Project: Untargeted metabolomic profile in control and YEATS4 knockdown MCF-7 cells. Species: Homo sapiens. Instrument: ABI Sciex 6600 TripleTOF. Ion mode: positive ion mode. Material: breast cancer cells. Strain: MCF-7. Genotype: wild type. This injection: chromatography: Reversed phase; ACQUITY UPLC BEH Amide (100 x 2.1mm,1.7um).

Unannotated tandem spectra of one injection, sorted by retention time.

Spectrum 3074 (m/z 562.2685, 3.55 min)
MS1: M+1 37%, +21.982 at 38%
strong (>30%): 339.308 457.229 475.226
medium (5-30%): 223.972 279.999 419.219
weak (<5%): 49.050 53.025 94.122 163.152 265.279 280.110 294.798 311.918 316.810 331.661 352.294 357.810 357.953 401.188 415.191 432.875 464.324 472.827 473.766 518.794 524.356 532.267

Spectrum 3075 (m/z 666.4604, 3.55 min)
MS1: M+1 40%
strong (>30%): 184.081 457.220 666.470
medium (5-30%): 88.108 397.829 415.418 423.109 424.976 426.153 430.729 436.512 436.761 441.287 472.094 475.235 478.359 486.204 486.880 487.125 489.178 489.949 491.309 493.330 497.095 498.271 498.437 540.776 560.852

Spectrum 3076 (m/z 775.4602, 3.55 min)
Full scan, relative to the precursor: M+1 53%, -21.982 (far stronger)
strong (>30%): 425.367 666.445 775.463
medium (5-30%): 93.977 322.657 434.479 519.178 519.854 551.855 554.271 555.473 556.152 556.560 559.558 560.928 571.375 572.161 576.540 577.971 579.347 583.278 613.626 655.353 697.473 715.842 716.354 724.195 738.898

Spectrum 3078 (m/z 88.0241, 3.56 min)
strong (>30%): 57.988 58.998
medium (5-30%): 40.908 41.012 42.037 43.018 44.049 47.014 50.042 55.959 56.964 61.010 63.923 64.028 64.943 66.082 70.884 71.056 71.890 72.920 77.907 79.023 81.017 83.941

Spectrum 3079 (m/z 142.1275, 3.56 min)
strong (>30%): 41.038 43.054 43.942 44.982 46.969 54.032 55.057 55.984 56.986 62.996 68.050 70.064 71.045 72.927 73.035 73.937 74.902 76.036 77.109 81.048 82.064 83.088 84.058 86.061 100.971 111.008 112.004 122.119

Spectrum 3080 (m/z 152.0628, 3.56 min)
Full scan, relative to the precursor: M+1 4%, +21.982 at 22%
strong (>30%): 110.036 135.033
medium (5-30%): 43.029 55.030 82.040 107.039 109.055 152.060
weak (<5%): 80.026 134.050

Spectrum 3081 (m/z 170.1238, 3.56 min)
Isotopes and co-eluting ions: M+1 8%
strong (>30%): 55.055 79.053 110.038 135.033
medium (5-30%): 42.036 43.017 44.051 56.964 57.070 58.069 59.046 67.056 68.054 69.034 71.031 72.043 81.045 82.037 83.087 93.067 96.069 97.056 100.113 106.074 107.090 111.094 117.068 124.086

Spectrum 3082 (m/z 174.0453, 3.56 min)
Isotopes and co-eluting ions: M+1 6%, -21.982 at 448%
strong (>30%): 46.022 55.056 69.071 71.051 73.018 86.065 97.048 110.107 111.060 128.107 130.072 146.065 157.066 168.004 170.217
medium (5-30%): 120.106 124.109 125.066 126.959 129.050 130.902 131.028 134.177 135.888 135.990 137.041 140.055 141.069

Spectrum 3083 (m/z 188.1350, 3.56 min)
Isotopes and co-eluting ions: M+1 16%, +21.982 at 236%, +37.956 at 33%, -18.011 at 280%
strong (>30%): 55.054 79.057 83.085 97.104 100.077 107.090
medium (5-30%): 41.039 43.018 44.015 56.051 57.071 58.071 58.940 60.042 67.060 69.074 70.065 72.084 81.074 82.068 86.061 91.058 93.073 111.082 114.090 117.071 124.118 125.102

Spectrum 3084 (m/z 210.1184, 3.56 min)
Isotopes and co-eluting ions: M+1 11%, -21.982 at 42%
strong (>30%): 59.062
medium (5-30%): 41.041 42.035 57.035 60.005 70.067 82.032 83.088 86.045 88.078 91.058 100.079 106.089 108.083 111.036 118.092 122.972 136.075 152.074 164.069 168.043 172.785 192.069
weak (<5%): 44.048 44.992 46.905 49.044 148.905

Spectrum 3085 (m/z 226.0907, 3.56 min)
strong (>30%): 70.065 84.002 102.011 102.972 107.052 112.010 120.056 136.080 152.074 208.064
medium (5-30%): 43.019 45.022 57.068 59.052 69.038 75.057 77.037 79.062 81.089 82.997 98.973 101.018 109.100 109.993 124.025 134.053 148.950 153.060

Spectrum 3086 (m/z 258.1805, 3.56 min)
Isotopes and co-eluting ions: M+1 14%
strong (>30%): 85.030 98.979
medium (5-30%): 60.083 69.073 126.072
weak (<5%): 97.067 99.981 112.927 155.036 170.058 199.105 258.181

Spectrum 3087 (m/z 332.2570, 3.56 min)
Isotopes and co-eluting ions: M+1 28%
strong (>30%): 60.080 85.028 86.100 98.976 103.044 109.102 171.143 223.086 230.888 281.219
medium (5-30%): 40.992 69.069 73.046 90.061 123.058 135.124 135.936 153.845 157.023 163.047 182.982 208.894 214.950 225.069 226.144 228.993 232.934 251.794

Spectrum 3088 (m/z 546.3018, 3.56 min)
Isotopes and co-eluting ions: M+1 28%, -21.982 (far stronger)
strong (>30%): 208.001 339.295 546.300
medium (5-30%): 46.035 51.905 55.962 85.033 120.968 189.906 238.249 255.164 259.895 283.968 361.300 363.376 384.959 390.879 402.456 402.944 403.192 404.000 430.073 459.266 461.398 473.221 503.921 524.700 528.270

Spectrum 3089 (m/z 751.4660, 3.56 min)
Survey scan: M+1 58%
strong (>30%): 673.487 707.474 751.473
medium (5-30%): 92.882 132.006 169.818 184.081 208.003 247.292 315.181 339.249 383.469 385.000 412.710 511.302 529.805 531.097 531.201 531.972 536.005 554.410 593.056 631.463 645.236 664.433 689.933 691.924 707.799

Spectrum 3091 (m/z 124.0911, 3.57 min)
strong (>30%): 42.034
medium (5-30%): 43.041 79.038 80.056 81.058 83.001 111.010

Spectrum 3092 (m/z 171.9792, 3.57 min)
strong (>30%): 40.956 42.031 42.967 45.906 46.072 53.939 72.046 72.942 73.052 76.095 81.050 91.117 95.070 97.031 98.097 110.989 112.928 115.039 117.066 118.846 125.856 127.079 128.054 129.018 132.075 145.083 147.062 155.057

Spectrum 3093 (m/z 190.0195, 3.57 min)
strong (>30%): 44.049 46.025 51.046 54.034 55.020 55.979 58.060 67.045 77.996 106.965 110.079 117.042 118.061 122.039 124.081 129.058 130.053 134.948 136.978 137.134 138.044 146.074 155.071 156.067 163.887 172.067 173.075 184.888

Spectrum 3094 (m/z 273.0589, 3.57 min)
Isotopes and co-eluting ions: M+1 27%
strong (>30%): 77.056 83.087 85.033 86.032 98.976 106.060 122.090 127.992 134.063 135.036 150.062 152.065 154.942 172.067 172.896 174.219 190.920 200.982 202.053 224.983 232.006 248.163 253.834
medium (5-30%): 185.906 186.012 188.938 189.039 190.055

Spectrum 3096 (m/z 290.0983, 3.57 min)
strong (>30%): 136.065 174.041
medium (5-30%): 98.966 100.993 104.068 110.958 115.045 128.996 133.104 174.184 175.072 176.910 178.077 178.873 182.120 182.963 184.153 184.980 187.060 187.822 189.000 193.165 194.151 217.081 226.829 242.263 249.736 272.081

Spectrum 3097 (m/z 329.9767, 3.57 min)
strong (>30%): 98.987 182.982 198.976 223.960 226.967 270.921
medium (5-30%): 63.990 93.062 154.936 162.084 190.947 205.053 216.957 218.972 220.013 221.933 222.916 223.063 225.078 225.975 226.078 228.910 233.148 239.902 243.992 269.948 277.828 288.928

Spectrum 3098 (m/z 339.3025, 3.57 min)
strong (>30%): 98.976 256.972
medium (5-30%): 214.964 274.984
weak (<5%): 57.037 69.070 71.087

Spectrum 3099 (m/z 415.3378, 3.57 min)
strong (>30%): 79.883 98.977 256.981
medium (5-30%): 67.055 69.069 110.919 145.970 161.002 180.937 214.958 229.968 268.058 268.896 269.078 270.933 271.134 272.740 274.975 275.183 277.081 278.977 285.999 305.741 309.688 310.144 332.034 350.984 362.330

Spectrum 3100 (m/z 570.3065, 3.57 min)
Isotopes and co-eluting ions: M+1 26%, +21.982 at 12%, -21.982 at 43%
strong (>30%): 385.295
medium (5-30%): 88.043 98.986 105.074 146.157 153.976 184.073 219.944 230.866 247.265 256.970 260.059 277.898 302.775 311.201 319.376 320.372 332.411 335.766 342.221 363.269 405.979 407.320 415.243 420.797 440.936 450.976 465.203

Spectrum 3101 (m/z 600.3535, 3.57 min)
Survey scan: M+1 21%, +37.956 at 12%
strong (>30%): 143.118 156.867 192.992 257.229 335.019 341.260 378.022 385.287 396.255 407.138 415.180 415.335 415.839 416.725 418.859 419.152 421.137 424.047 426.144 427.477 430.032 431.382 474.809 479.869 481.006 522.844 574.395 583.458

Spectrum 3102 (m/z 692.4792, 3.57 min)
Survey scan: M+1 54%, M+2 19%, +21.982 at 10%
strong (>30%): 184.077 415.340 692.475
medium (5-30%): 67.087 86.100 160.040 161.966 185.137 316.104 385.406 402.924 436.062 513.166 529.023 540.073 542.974 549.099 552.341 560.888 568.898 572.016 572.965 576.860 582.236 612.405 630.842 632.866 632.993

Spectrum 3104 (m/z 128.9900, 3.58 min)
strong (>30%): 56.050 56.966 69.056 81.046 82.057 83.063 84.085
medium (5-30%): 41.024 42.038 43.029 44.001 45.011 45.921 47.073 47.958 50.001 52.980 54.080 59.974 60.978 63.917 64.026 66.037 67.052 68.051 79.080 94.011 95.062

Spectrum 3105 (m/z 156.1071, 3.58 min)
strong (>30%): 83.063 110.074
medium (5-30%): 42.034 55.935 56.051 56.965 58.066 68.053 69.070 70.958 72.046 78.018 81.050 82.054 83.991 85.075 93.048 94.045 95.064 96.073 100.050 111.053 113.109 114.057 133.999 135.034 138.833 156.105

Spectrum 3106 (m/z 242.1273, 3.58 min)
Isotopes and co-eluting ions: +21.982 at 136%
strong (>30%): 98.979 110.067
medium (5-30%): 70.068 82.072 82.999 99.982 141.044
weak (<5%): 43.072 44.044 53.944 54.987 60.078 85.086 86.951 88.033 101.954 109.962 111.013 112.053 134.048 145.053 151.954 153.062 165.144 175.887 198.087 199.093 219.913

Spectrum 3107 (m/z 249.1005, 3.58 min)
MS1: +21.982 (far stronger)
strong (>30%): 98.979 159.076
medium (5-30%): 42.041 56.048 56.967 61.013 72.041 81.048 85.029 93.071 100.995 104.058 106.972 113.073 116.919 118.034 133.033 134.923 135.090 136.060 139.068 147.929 150.056 154.122 166.906 176.935 199.040 231.125
